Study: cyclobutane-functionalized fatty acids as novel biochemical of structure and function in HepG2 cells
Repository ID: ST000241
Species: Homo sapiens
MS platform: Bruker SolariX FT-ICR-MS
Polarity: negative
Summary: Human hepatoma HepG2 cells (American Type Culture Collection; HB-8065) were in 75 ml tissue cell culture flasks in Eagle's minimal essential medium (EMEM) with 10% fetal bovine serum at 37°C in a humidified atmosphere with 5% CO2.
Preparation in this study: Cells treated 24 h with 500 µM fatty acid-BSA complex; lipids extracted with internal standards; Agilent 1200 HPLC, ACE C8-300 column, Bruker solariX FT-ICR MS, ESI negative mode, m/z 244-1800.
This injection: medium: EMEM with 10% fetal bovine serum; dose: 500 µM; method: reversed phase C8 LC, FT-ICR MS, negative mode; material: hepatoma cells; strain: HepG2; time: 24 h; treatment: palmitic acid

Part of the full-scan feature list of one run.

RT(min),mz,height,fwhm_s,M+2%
46.96,1401.913,1.6e5,22,-
47.10,740.508,1.4e5,13,-
47.33,742.523,1.5e5,65,-
48.00,854.570,1.4e5,22,-
48.05,766.522,1.5e5,64,-
48.06,778.533,1.5e5,15,-
48.15,844.511,1.7e5,19,-
48.54,766.522,1.5e5,48,-
48.99,858.656,1.5e5,59,-
49.02,778.532,1.4e5,13,-
49.14,1399.904,1.3e5,24,-
49.19,1427.930,1.4e5,23,-
49.21,1400.903,1.4e5,4,-
49.22,766.522,1.4e5,47,-
49.43,854.570,1.4e5,51,-
49.79,778.533,1.3e5,46,-
49.94,854.569,1.4e5,43,-
50.03,742.523,2.0e5,11,-
50.46,778.533,1.4e5,29,-
50.79,671.068,1.3e5,20,-
50.93,1401.920,1.7e5,32,-
51.03,1427.931,2.8e5,28,-
51.09,1428.934,3.0e5,16,-
51.15,1402.923,1.7e5,15,-
51.18,766.522,1.7e5,21,-
51.21,845.514,1.8e5,35,-
51.23,871.528,1.8e5,20,-
51.24,716.509,1.8e5,34,-
51.25,803.545,8.2e5,43,-
51.25,718.524,1.6e5,34,-
51.27,844.511,3.7e5,33,-
51.27,896.539,2.1e5,12,-
51.27,828.535,1.6e5,5,-
51.27,912.494,1.6e5,18,-
51.28,776.527,2.1e6,44,-
51.28,750.512,2.3e5,11,-
51.30,870.525,2.9e5,34,-
51.31,804.547,2.9e5,32,-
51.31,855.573,2.2e5,45,-
51.33,802.541,1.7e6,46,-
